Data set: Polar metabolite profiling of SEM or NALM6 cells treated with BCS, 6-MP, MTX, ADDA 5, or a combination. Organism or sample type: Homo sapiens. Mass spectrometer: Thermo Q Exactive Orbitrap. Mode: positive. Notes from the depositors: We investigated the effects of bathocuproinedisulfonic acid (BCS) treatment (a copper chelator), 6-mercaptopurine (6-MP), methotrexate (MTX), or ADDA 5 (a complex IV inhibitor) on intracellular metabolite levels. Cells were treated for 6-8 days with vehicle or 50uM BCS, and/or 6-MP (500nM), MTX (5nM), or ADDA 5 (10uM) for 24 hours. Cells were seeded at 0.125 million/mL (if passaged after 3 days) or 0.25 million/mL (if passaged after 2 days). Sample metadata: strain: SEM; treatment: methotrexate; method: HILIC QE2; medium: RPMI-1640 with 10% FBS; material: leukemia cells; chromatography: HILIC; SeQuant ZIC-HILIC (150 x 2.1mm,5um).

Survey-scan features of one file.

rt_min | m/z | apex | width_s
8.26 | 264.107 | 2.6e5 | 62
8.26 | 366.115 | 2.6e5 | 7
8.26 | 202.990 | 1.8e5 | 10
8.26 | 165.051 | 1.6e5 | 22
8.26 | 285.013 | 1.6e5 | 6
8.26 | 364.123 | 1.5e5 | 43
8.28 | 173.021 | 6.5e5 | 10
8.28 | 98.984 | 5.6e5 | 7
8.28 | 127.050 | 5.6e5 | 48
8.28 | 227.102 | 4.9e5 | 26
8.28 | 192.040 | 3.3e5 | 16
8.28 | 663.453 | 2.0e5 | 63
8.28 | 270.102 | 1.6e5 | 50
8.28 | 140.011 | 1.5e5 | 7
8.28 | 315.118 | 1.4e5 | 16
8.30 | 160.060 | 1.6e6 | 13
8.30 | 438.100 | 9.4e5 | 12
8.30 | 305.001 | 8.6e5 | 12
8.30 | 88.039 | 4.2e5 | 13
8.30 | 262.103 | 3.9e5 | 26
8.30 | 244.081 | 3.9e5 | 70
8.30 | 460.203 | 2.1e5 | 109
8.30 | 322.008 | 2.1e5 | 10
8.30 | 413.062 | 1.9e5 | 6
8.30 | 680.477 | 1.6e5 | 22
8.33 | 199.071 | 9.6e5 | 13
8.33 | 180.087 | 6.0e5 | 16
8.33 | 181.061 | 4.7e5 | 15
8.33 | 177.088 | 4.6e5 | 13
8.33 | 300.994 | 4.3e5 | 13
8.33 | 298.093 | 3.3e5 | 10
8.33 | 193.047 | 2.6e5 | 18
8.33 | 236.150 | 2.5e5 | 15
8.33 | 125.035 | 2.1e5 | 10
8.33 | 326.107 | 2.0e5 | 15
8.33 | 325.030 | 1.8e5 | 6
8.33 | 301.066 | 1.8e5 | 20
8.33 | 332.108 | 1.8e5 | 20
8.33 | 500.105 | 1.5e5 | 7
8.33 | 213.160 | 1.5e5 | 26
8.33 | 357.092 | 1.3e5 | 40
8.35 | 236.076 | 1.6e6 | 28
8.35 | 190.071 | 1.2e6 | 23
8.35 | 84.044 | 1.2e6 | 29
8.35 | 143.045 | 9.1e5 | 12
8.35 | 234.061 | 6.7e5 | 23
8.35 | 373.123 | 6.6e5 | 22
8.35 | 303.049 | 5.0e5 | 12
8.35 | 285.071 | 3.9e5 | 26
8.35 | 361.087 | 3.7e5 | 18
8.35 | 177.051 | 3.5e5 | 10
8.35 | 472.109 | 2.8e5 | 9
8.35 | 542.107 | 2.6e5 | 15
8.35 | 231.050 | 1.8e5 | 10
8.35 | 380.167 | 1.8e5 | 63
8.35 | 399.087 | 1.8e5 | 13
8.35 | 130.159 | 1.6e5 | 54
8.35 | 368.118 | 1.3e5 | 7
8.35 | 163.050 | 1.3e5 | 7
8.38 | 305.097 | 1.1e6 | 66
8.38 | 315.080 | 6.7e5 | 31
8.38 | 666.131 | 5.9e5 | 15
8.38 | 279.118 | 5.7e5 | 26
8.38 | 319.124 | 4.8e5 | 13
8.38 | 280.102 | 4.8e5 | 57
8.38 | 301.102 | 4.2e5 | 37
8.38 | 320.097 | 4.1e5 | 38
8.38 | 331.044 | 2.9e5 | 13
8.38 | 416.082 | 1.6e5 | 44
8.38 | 344.994 | 1.6e5 | 10
8.38 | 326.088 | 1.6e5 | 12
8.40 | 463.119 | 6.3e5 | 16
8.40 | 381.053 | 3.7e5 | 15
8.40 | 452.103 | 2.3e5 | 16
8.40 | 445.108 | 2.2e5 | 18
8.40 | 337.076 | 1.7e5 | 23
8.43 | 275.134 | 3.6e5 | 16
8.43 | 408.133 | 3.6e5 | 20
8.43 | 332.060 | 3.0e5 | 20
8.43 | 322.105 | 1.9e5 | 6
8.43 | 282.118 | 1.9e5 | 13
8.45 | 276.195 | 1.2e6 | 97
8.45 | 226.180 | 9.9e5 | 98
8.45 | 261.071 | 8.6e5 | 19
8.45 | 140.034 | 7.5e5 | 22
8.45 | 204.050 | 7.4e5 | 22
8.45 | 397.073 | 6.1e5 | 13
8.45 | 223.092 | 5.7e5 | 29
8.45 | 192.060 | 3.9e5 | 19
8.45 | 357.081 | 3.5e5 | 18
8.45 | 241.082 | 3.1e5 | 38
8.45 | 285.094 | 2.5e5 | 81
8.45 | 195.061 | 2.4e5 | 54
8.45 | 381.038 | 1.9e5 | 9
8.45 | 360.091 | 1.7e5 | 20
8.45 | 178.035 | 1.6e5 | 45
8.45 | 306.101 | 1.4e5 | 19
8.45 | 284.076 | 1.4e5 | 13
8.47 | 349.076 | 3.5e5 | 18
8.47 | 244.190 | 3.2e5 | 100
8.47 | 147.040 | 2.8e5 | 10
8.47 | 410.082 | 2.6e5 | 12
8.47 | 359.058 | 2.0e5 | 22
8.47 | 563.110 | 2.0e5 | 7
8.47 | 236.014 | 1.9e5 | 12
8.47 | 327.081 | 1.8e5 | 18
8.47 | 125.023 | 1.6e5 | 6
8.50 | 262.092 | 1.3e6 | 70
8.50 | 277.102 | 1.1e6 | 25
8.50 | 104.071 | 1.0e6 | 72
8.50 | 246.060 | 8.4e5 | 19
8.50 | 216.087 | 7.5e5 | 32
8.50 | 335.108 | 4.4e5 | 29
8.50 | 291.082 | 3.8e5 | 21
8.50 | 380.118 | 3.5e5 | 25
8.50 | 112.039 | 3.4e5 | 37
8.50 | 200.055 | 3.2e5 | 70
8.50 | 232.093 | 3.1e5 | 28
8.50 | 124.039 | 2.8e5 | 40
8.50 | 407.020 | 2.7e5 | 25
8.50 | 138.019 | 2.5e5 | 25
8.50 | 72.044 | 2.5e5 | 32
8.50 | 215.102 | 2.4e5 | 23
8.50 | 349.087 | 2.3e5 | 25
8.50 | 339.102 | 2.2e5 | 42
8.50 | 136.039 | 1.8e5 | 29
8.50 | 214.082 | 1.8e5 | 26
8.50 | 246.108 | 1.7e5 | 12
8.52 | 130.050 | 1.2e6 | 29
8.52 | 122.084 | 8.4e5 | 10
8.52 | 288.070 | 8.2e5 | 21
8.52 | 192.108 | 7.2e5 | 10
8.52 | 364.098 | 6.7e5 | 10
8.52 | 153.066 | 5.4e5 | 26
8.52 | 302.098 | 3.7e5 | 19
8.52 | 324.092 | 3.3e5 | 34
8.52 | 201.051 | 3.3e5 | 16
8.52 | 243.061 | 3.1e5 | 18
8.52 | 290.098 | 2.8e5 | 23
8.52 | 162.112 | 2.7e5 | 10
8.52 | 291.051 | 2.5e5 | 12
8.52 | 245.113 | 2.4e5 | 35
8.52 | 244.043 | 2.1e5 | 12
8.52 | 343.075 | 1.5e5 | 12
8.55 | 264.071 | 1.4e6 | 22
8.55 | 318.081 | 8.6e5 | 16
8.55 | 333.092 | 7.3e5 | 35
8.55 | 316.064 | 7.2e5 | 18
8.55 | 291.068 | 5.6e5 | 13
8.55 | 166.090 | 5.0e5 | 21
8.55 | 433.091 | 4.8e5 | 28
8.55 | 272.039 | 4.2e5 | 12
8.55 | 286.055 | 4.1e5 | 22
8.55 | 314.084 | 4.0e5 | 13
8.55 | 469.039 | 3.9e5 | 7
8.55 | 118.050 | 3.7e5 | 15
8.55 | 270.060 | 3.6e5 | 16
8.55 | 337.030 | 3.5e5 | 15
8.55 | 354.102 | 3.3e5 | 19
8.55 | 352.087 | 3.3e5 | 18
8.55 | 362.107 | 2.8e5 | 67
8.55 | 401.213 | 2.8e5 | 21
8.55 | 301.053 | 2.6e5 | 19
8.55 | 196.073 | 2.6e5 | 18
8.55 | 350.107 | 2.4e5 | 31
8.55 | 471.070 | 2.3e5 | 9
8.55 | 257.065 | 2.2e5 | 12
8.55 | 273.058 | 2.0e5 | 12
8.55 | 180.050 | 2.0e5 | 7
8.57 | 220.081 | 1.5e6 | 19
8.57 | 208.081 | 1.5e6 | 22
8.57 | 292.113 | 1.4e6 | 9
8.57 | 191.103 | 1.3e6 | 10
8.57 | 265.103 | 1.3e6 | 12
8.57 | 164.055 | 1.2e6 | 26
8.57 | 321.092 | 9.4e5 | 18
8.57 | 239.066 | 9.3e5 | 25
8.57 | 183.076 | 7.6e5 | 16
8.57 | 227.066 | 7.0e5 | 32
8.57 | 213.087 | 6.9e5 | 19
8.57 | 239.139 | 6.0e5 | 32
8.57 | 337.087 | 6.0e5 | 15
8.57 | 173.092 | 5.9e5 | 13
8.57 | 354.083 | 5.3e5 | 10
8.57 | 182.081 | 5.2e5 | 10
8.57 | 158.045 | 5.2e5 | 37
8.57 | 205.082 | 5.0e5 | 15
8.57 | 372.139 | 4.6e5 | 18
8.57 | 401.068 | 4.4e5 | 15
8.57 | 464.084 | 3.9e5 | 7
8.57 | 308.097 | 3.7e5 | 31
8.57 | 378.102 | 3.6e5 | 41
8.57 | 334.075 | 3.4e5 | 15
8.57 | 346.124 | 3.3e5 | 26
8.57 | 161.092 | 3.3e5 | 10
8.57 | 346.057 | 3.1e5 | 10
8.57 | 320.108 | 3.0e5 | 10
8.57 | 364.067 | 2.8e5 | 9
8.57 | 272.087 | 2.5e5 | 42
8.57 | 275.106 | 2.5e5 | 10
